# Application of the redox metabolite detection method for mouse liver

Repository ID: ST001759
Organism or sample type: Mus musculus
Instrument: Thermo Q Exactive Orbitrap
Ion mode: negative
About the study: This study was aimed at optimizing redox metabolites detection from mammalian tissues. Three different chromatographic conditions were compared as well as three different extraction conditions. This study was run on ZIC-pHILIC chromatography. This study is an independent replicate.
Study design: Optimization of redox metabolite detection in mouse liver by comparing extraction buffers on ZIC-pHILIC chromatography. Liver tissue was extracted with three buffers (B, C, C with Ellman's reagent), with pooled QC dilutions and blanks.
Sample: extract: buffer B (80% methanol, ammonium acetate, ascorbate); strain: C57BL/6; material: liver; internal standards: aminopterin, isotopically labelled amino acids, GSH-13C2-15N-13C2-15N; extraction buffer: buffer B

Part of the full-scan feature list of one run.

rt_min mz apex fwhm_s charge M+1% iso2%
11.60 320.896 3.3e4 13 - - -
11.60 280.874 3.2e4 37 - - -
11.60 93.019 2.8e4 26 - - -
11.60 211.134 2.5e4 77 - - -
11.60 128.997 2.5e4 145 - - -
11.60 194.940 2.5e4 31 - - -
11.60 150.963 2.0e4 15 - - -
11.60 112.999 1.9e4 11 - - -
11.60 234.932 1.9e4 12 - - -
11.60 233.924 1.9e4 25 - - -
11.60 314.886 1.8e4 24 - - -
11.62 244.906 3.2e4 27 - - -
11.63 216.935 2.6e4 15 - - -
11.63 312.915 2.2e4 19 - - -
11.63 125.097 1.9e4 33 - - -
11.67 210.972 8.4e4 18 - - -
11.67 198.954 6.9e4 383 - - -
11.67 235.954 3.9e4 8 - - -
11.67 286.061 3.4e4 5 - - -
11.67 270.939 3.3e4 12 - - -
11.67 209.976 2.4e4 13 - - -
11.67 155.947 2.1e4 28 - - -
11.67 166.975 2.0e4 9 - - -
11.67 103.004 1.9e4 13 - - -
11.67 257.925 1.8e4 15 - - -
11.67 110.970 1.8e4 9 - - -
11.69 287.953 3.0e4 11 - - -
11.71 313.931 6.0e4 35 - - -
11.71 366.928 2.4e4 17 - - -
11.71 144.976 1.9e4 50 - - -
11.74 333.029 3.9e4 13 - - -
11.74 373.039 3.2e4 17 - - -
11.74 588.077 2.8e4 12 - - -
11.74 93.019 2.6e4 9 - - -
11.74 699.077 2.5e4 14 - - -
11.74 145.087 2.0e4 46 - - -
11.78 175.025 9.7e4 81 - - -
11.80 617.155 5.1e4 10 1 16 -
11.80 336.058 4.1e4 15 - - -
11.80 278.034 2.1e4 10 - - -
